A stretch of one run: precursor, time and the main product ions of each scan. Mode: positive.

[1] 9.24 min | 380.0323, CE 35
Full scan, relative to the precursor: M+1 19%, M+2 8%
50-100%: [311.9206]

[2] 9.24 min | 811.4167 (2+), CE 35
0-10%: [679.8176,1065.5146,1066.4445,1164.4958,1166.4789,1222.4562]
10-50%: [666.4644,722.7934,737.4791,788.5254,793.6335,1165.5160]
50-100%: [680.5868,736.7672]

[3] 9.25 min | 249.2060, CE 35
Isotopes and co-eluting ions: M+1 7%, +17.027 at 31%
0-10%: [101.0187,175.1825,231.0137]
10-50%: [115.0589,117.0852]
50-100%: [173.0587]

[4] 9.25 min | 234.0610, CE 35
0-10%: [173.9528,192.0878,204.1098,210.9802,219.2070,225.2299]
10-50%: [192.9399,198.0585,205.9739]
50-100%: [215.9330]

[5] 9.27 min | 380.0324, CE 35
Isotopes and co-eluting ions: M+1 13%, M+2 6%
50-100%: [311.9630]

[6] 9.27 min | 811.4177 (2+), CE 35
0-10%: [723.4375,728.2472,793.6686,1164.6085,1166.5358,1222.5195]
10-50%: [666.1617,680.9811,722.7328,737.5740,788.5131,1165.5674]
50-100%: [680.2203,736.7726]

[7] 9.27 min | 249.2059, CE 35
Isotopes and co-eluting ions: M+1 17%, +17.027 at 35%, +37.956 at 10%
0-10%: [101.0674,174.9498]
10-50%: [114.9775,117.0433,231.0258]
50-100%: [173.0300]

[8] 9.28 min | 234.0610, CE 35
0-10%: [127.9776,156.0485]
10-50%: [119.0241,174.1954,178.0494,188.0387,190.0130,192.1919,193.0068,197.9142,204.1142,206.0530,217.1908]
50-100%: [216.1837]

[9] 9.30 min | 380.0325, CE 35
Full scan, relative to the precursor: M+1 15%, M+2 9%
50-100%: [311.9604]

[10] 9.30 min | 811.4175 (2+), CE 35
0-10%: [728.0848,793.6302,1066.4615,1164.4653,1166.4736,1222.5031]
10-50%: [666.2183,679.9048,680.5211,722.8516,736.4254,788.3624,1165.5140]
50-100%: [737.0445]

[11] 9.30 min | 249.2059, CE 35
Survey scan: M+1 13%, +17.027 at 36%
0-10%: [101.0559,175.0540,230.9792]
10-50%: [115.0694,117.0427]
50-100%: [172.9983]

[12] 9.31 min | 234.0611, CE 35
0-10%: [109.0934,137.9710,166.0215,175.1519,178.1394,206.0553,210.7547,217.0972]
10-50%: [187.1458,188.1173,193.0487,198.0133,225.1351]
50-100%: [216.0746]

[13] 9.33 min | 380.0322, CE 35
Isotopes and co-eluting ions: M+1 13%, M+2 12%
50-100%: [311.9103]

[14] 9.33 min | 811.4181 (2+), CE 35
0-10%: [793.3570,794.1958,1065.4155,1066.5052,1164.5400,1222.5579]
10-50%: [666.4819,680.9435,722.9273,737.5029,788.4927,1165.5586]
50-100%: [680.2187,736.7631]

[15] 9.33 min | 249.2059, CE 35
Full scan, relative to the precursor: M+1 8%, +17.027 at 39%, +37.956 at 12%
0-10%: [101.0888,175.0285,231.2203]
10-50%: [115.0593]
50-100%: [173.0479]

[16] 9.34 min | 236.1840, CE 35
0-10%: [109.0620,140.0485,178.1869,190.1609,191.0641,218.9726]
10-50%: [81.0804,176.0695,179.0975,180.1319,208.1031,218.0932,227.2042]
50-100%: [166.1574]

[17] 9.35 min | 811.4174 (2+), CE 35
0-10%: [666.1323,667.0612,794.1828,1066.5103,1164.4073,1222.5541]
10-50%: [679.9164,680.5584,722.9507,736.2994,788.4810,1165.4764]
50-100%: [736.9960]

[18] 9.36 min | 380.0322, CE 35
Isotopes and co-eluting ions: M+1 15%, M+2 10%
50-100%: [311.9474]

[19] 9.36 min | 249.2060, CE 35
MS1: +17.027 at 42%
0-10%: [101.0163,175.1014,231.1186]
10-50%: [115.0671,117.1108]
50-100%: [173.0439]

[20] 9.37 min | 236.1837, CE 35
50-100%: [86.0951,87.1194]

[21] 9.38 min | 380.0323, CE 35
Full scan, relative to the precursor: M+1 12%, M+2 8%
50-100%: [311.9661]

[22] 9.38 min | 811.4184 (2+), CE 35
0-10%: [723.5207,793.6910,1066.4280,1164.4597,1166.4806,1222.5359]
10-50%: [666.2665,680.9556,722.7949,737.4920,788.4953,1165.4617]
50-100%: [680.2154,736.7323]

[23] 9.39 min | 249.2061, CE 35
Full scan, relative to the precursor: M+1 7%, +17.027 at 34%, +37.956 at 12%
0-10%: [101.0710,174.9924,230.9906]
10-50%: [115.0530,117.1164]
50-100%: [173.0867]

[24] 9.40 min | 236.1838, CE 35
50-100%: [86.1068,87.0824]

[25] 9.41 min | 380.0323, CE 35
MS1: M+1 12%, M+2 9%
50-100%: [311.9169]

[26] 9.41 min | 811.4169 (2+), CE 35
0-10%: [728.0297,788.9428,793.6812,1066.4316,1164.5603,1166.5378,1222.5773]
10-50%: [666.2391,722.8666,736.4706,788.2757,1165.4946]
50-100%: [680.3830,737.0883]

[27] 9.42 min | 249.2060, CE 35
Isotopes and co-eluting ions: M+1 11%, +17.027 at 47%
0-10%: [101.0741,175.0912,231.0006]
10-50%: [115.0408,117.0596]
50-100%: [173.0371]

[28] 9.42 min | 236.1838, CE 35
50-100%: [86.1092]

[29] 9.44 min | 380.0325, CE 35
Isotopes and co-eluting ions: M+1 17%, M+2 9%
50-100%: [312.0007]

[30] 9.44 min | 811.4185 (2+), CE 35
0-10%: [728.0972,1066.4419,1164.4934,1166.4495,1222.4829]
10-50%: [666.2162,680.1875,680.9568,722.7607,737.4865,788.5419,793.6185,1165.4926]
50-100%: [736.7625]

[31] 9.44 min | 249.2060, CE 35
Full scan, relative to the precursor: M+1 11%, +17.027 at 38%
0-10%: [101.0350,175.1461,230.9962]
10-50%: [114.9830,117.0637]
50-100%: [173.1107]

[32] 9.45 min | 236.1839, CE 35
0-10%: [166.2005]
50-100%: [86.0735,87.0781]

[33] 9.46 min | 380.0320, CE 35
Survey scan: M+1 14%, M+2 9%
50-100%: [311.9319]

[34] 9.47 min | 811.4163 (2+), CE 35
0-10%: [666.2530,679.8343,728.1191,737.8870,789.0488,793.8256,1066.3865,1164.4846,1222.5674]
10-50%: [680.5392,723.0562,788.2831,1165.5166]
50-100%: [736.9102]

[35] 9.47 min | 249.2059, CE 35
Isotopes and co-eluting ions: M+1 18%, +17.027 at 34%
0-10%: [101.1009,117.0663,175.0636,189.1645,203.2534]
10-50%: [114.9960,231.0993]
50-100%: [173.0880]

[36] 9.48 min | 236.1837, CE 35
0-10%: [110.0213,148.1421,178.9759,209.1495,221.0183]
10-50%: [81.0931,82.0287,151.0132,176.1312,190.0378,194.0149]
50-100%: [208.0613,218.1201]

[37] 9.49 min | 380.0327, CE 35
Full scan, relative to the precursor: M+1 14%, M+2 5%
50-100%: [311.9627]

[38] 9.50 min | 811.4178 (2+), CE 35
0-10%: [1065.4708,1066.5151,1166.6350]
10-50%: [666.2195,722.9770,737.4626,788.3273,789.0333,793.6262,1164.5510,1165.4897,1222.5031]
50-100%: [680.3843,736.7607]

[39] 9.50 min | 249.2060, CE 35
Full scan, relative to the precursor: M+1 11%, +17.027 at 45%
0-10%: [101.0066,174.9286]
10-50%: [115.0385,117.0179,231.0617]
50-100%: [173.0471]

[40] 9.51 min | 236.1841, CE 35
0-10%: [166.0993]
50-100%: [86.0651,87.0911]

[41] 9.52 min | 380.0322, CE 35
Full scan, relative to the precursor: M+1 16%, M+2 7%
50-100%: [311.9513]

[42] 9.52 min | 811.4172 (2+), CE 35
0-10%: [728.1001,793.5620,1066.4462,1164.4813,1166.3884,1222.4875]
10-50%: [666.3135,680.2469,680.9449,723.0191,737.5444,788.5197,1165.5410]
50-100%: [736.8253]

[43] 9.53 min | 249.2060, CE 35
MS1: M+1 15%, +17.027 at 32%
0-10%: [175.0761,231.1785]
10-50%: [115.0007,117.1530]
50-100%: [173.0080]

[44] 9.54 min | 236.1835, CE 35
0-10%: [166.0364]
50-100%: [87.1238]

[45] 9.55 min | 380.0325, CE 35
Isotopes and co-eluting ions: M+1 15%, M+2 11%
50-100%: [311.9933]

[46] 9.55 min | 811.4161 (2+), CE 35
0-10%: [728.0460,794.1198,802.2298,1066.5031,1164.4730,1222.5276]
10-50%: [666.5170,679.9053,722.9409,737.5336,788.4821,1165.5007]
50-100%: [680.5288,736.7928]

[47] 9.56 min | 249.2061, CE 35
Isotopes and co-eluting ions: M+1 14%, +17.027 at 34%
0-10%: [175.0537]
10-50%: [115.0524,117.1122,231.1993]
50-100%: [173.0083]

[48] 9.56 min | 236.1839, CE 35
0-10%: [116.0827,165.0474]
10-50%: [81.9325,151.1092,159.1578,178.2063,179.0707,190.2012,191.1930,200.9284,218.1798,219.0803]
50-100%: [180.1867,208.0847]

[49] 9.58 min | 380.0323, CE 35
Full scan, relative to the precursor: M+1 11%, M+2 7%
50-100%: [311.9049]

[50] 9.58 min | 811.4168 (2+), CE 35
0-10%: [995.4156,1066.5902,1164.4935,1166.5171,1222.5669]
10-50%: [666.2717,680.2147,681.0032,723.0193,737.4222,788.5654,793.7134,1165.5509]
50-100%: [736.8112]

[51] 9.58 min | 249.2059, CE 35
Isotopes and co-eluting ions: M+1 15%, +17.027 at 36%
0-10%: [101.0844,175.1145,231.1964]
10-50%: [115.0495,117.0508]
50-100%: [173.0979]

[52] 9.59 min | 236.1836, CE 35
0-10%: [81.0993,115.1165,151.1179,159.0621,173.2112,200.8970,217.2764]
10-50%: [178.1212,180.0648,190.1323,218.1926]
50-100%: [166.1335,208.0743]

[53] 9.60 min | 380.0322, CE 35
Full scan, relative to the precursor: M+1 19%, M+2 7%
50-100%: [311.9241]

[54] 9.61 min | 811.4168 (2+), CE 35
0-10%: [1066.4673,1164.5320,1166.4709,1221.6993,1222.5209]
10-50%: [666.2146,681.0750,722.8259,737.4916,788.5392,793.6698,1165.5143]
50-100%: [680.2726,736.7582]

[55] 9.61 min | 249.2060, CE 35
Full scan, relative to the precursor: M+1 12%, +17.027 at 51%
0-10%: [101.0863,175.0296,231.0791]
10-50%: [114.9763,117.0183]
50-100%: [172.9674]

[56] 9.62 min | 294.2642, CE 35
50-100%: [249.0748]

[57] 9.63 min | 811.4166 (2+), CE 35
0-10%: [727.9848,793.8746,1066.4458,1164.4869,1166.5591,1222.5459]
10-50%: [666.5157,681.0240,723.0487,736.5613,788.6481,1165.5237]
50-100%: [680.2387,737.2175]

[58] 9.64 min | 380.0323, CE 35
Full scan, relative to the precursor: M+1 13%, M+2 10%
50-100%: [311.9720]

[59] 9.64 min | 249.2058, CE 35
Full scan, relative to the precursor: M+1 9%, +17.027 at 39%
0-10%: [175.0201,231.1250]
10-50%: [117.1524]
50-100%: [172.9762]

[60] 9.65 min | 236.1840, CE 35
0-10%: [166.1895]
50-100%: [86.1033,87.1026]

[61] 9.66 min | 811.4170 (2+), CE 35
0-10%: [995.4604,1066.4397,1164.5005,1166.5386,1222.5624]
10-50%: [666.3268,681.0609,722.8098,737.3961,788.5295,793.5933,1165.5157]
50-100%: [680.2281,736.7632]

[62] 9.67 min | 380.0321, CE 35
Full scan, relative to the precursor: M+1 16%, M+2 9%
50-100%: [311.9203]

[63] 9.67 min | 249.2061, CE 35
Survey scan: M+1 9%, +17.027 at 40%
0-10%: [101.0437,175.0928,230.9824]
10-50%: [115.0405,117.0081]
50-100%: [173.0476]

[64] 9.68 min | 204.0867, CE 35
0-10%: [97.0801,109.8675,150.1287]
10-50%: [96.1189,126.1180,138.1800,144.1096,156.1217,163.0321,172.0877,181.0465]
50-100%: [114.1445,168.0569,186.0536]

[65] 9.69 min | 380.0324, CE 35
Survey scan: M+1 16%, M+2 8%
50-100%: [311.9484]

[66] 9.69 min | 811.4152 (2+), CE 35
0-10%: [728.0327,1066.3877,1166.4556,1222.5649]
10-50%: [666.1884,679.8170,723.0214,737.4802,788.4028,793.5713,1164.4426,1165.4580]
50-100%: [680.4944,736.7706]

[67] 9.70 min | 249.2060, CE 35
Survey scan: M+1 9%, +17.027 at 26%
0-10%: [175.0787,230.9822]
10-50%: [115.0520,117.0514]
50-100%: [173.0937]

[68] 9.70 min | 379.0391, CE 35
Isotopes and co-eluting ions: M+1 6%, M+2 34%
10-50%: [309.8968]
50-100%: [310.9300]

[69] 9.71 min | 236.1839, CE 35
50-100%: [86.1005,87.0956]

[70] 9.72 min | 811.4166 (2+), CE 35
0-10%: [728.0436,1164.4762,1166.5918,1222.4497]
10-50%: [666.1339,679.8211,722.8283,737.4196,788.5339,793.6324,1066.4839,1165.5026]
50-100%: [680.5869,736.7452]

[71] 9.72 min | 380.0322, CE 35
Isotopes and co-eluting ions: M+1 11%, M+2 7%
50-100%: [311.9758]

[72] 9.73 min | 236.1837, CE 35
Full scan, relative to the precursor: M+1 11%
0-10%: [166.1383]
50-100%: [86.0888]

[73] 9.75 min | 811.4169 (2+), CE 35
0-10%: [666.2108,679.8126,728.1647,738.0093,793.5843,802.0630,1066.4099,1164.5298,1222.5129]
10-50%: [680.4507,722.9114,788.4807,1165.5059]
50-100%: [736.9213]

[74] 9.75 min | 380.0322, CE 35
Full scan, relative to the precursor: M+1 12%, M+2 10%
50-100%: [311.9487]

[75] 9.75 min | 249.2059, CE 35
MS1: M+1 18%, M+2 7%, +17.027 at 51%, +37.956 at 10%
0-10%: [101.1386,175.1480,231.2105]
10-50%: [115.0814,117.0969]
50-100%: [172.9905]

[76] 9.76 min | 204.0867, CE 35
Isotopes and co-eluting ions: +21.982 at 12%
0-10%: [97.1178,150.1009,162.0458,181.0522]
10-50%: [96.0746,138.0856,144.1398,156.1482,163.0981,172.0437]
50-100%: [114.0527,126.1512,168.0321,186.0848]

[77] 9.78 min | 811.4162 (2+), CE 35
0-10%: [681.3237,723.5950,1066.4529,1164.4373,1166.5955,1222.5764]
10-50%: [666.2172,722.8179,737.4488,788.5333,793.6253,1165.5101]
50-100%: [680.3621,736.7582]

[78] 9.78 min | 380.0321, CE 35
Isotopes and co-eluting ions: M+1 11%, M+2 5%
50-100%: [311.9063]

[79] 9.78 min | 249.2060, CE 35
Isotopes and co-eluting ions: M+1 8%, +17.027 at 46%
0-10%: [101.0748,174.9664,231.1743]
10-50%: [115.0308,117.1095]
50-100%: [173.0081]

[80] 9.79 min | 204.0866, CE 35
0-10%: [97.0902,150.1004,176.1567]
10-50%: [96.0782,138.0993,156.1315,162.0473,163.0759,172.0720,180.9414]
50-100%: [114.1295,126.0750,168.1054,186.1561]

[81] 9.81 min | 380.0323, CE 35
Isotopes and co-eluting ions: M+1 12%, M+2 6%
50-100%: [311.9249]

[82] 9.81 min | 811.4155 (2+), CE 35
0-10%: [728.1583,789.0244,793.4793,1066.4424,1164.4873,1166.5300,1222.5387]
10-50%: [666.3813,680.3564,723.0272,788.3143,1165.4504]
50-100%: [736.8911]

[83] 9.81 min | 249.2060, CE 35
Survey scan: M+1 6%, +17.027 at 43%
0-10%: [101.0558,174.9959,231.0399]
10-50%: [115.0147,117.0970]
50-100%: [173.0149]

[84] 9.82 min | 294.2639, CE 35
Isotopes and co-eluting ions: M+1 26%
50-100%: [249.1649]

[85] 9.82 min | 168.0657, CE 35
0-10%: [97.9182,117.1154,123.1389,139.1335]
10-50%: [122.1194,124.0718,138.0799,151.0893,159.1192]
50-100%: [145.0688,150.0492]

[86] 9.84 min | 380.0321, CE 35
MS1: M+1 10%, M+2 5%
50-100%: [311.9426]

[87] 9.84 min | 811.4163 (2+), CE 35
0-10%: [666.8858,788.9590,1164.5120,1166.5098,1222.5355]
10-50%: [666.2245,680.9763,722.8057,737.4733,788.3268,793.5823,1165.4939]
50-100%: [680.2274,736.7666]

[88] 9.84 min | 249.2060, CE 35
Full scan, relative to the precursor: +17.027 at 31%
0-10%: [101.0671,175.0564,231.0193]
10-50%: [114.9970,117.0829]
50-100%: [173.0483]

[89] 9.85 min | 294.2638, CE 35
50-100%: [249.0825]

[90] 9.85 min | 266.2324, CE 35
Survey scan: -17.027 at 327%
0-10%: [138.0917,166.1300,174.1021,195.1010,223.1322,239.0006,248.0909,251.1132]
10-50%: [167.1702,249.1193]
50-100%: [201.9795,237.9965]

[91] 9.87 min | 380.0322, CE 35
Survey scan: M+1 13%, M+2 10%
50-100%: [311.9732]

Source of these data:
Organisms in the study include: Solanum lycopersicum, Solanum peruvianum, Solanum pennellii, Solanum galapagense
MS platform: LTQ-FT (Thermo Fisher Scientific)
Sample: tissue: fruit; organism: Solanum habrochaites; cultivar: LA1777
Data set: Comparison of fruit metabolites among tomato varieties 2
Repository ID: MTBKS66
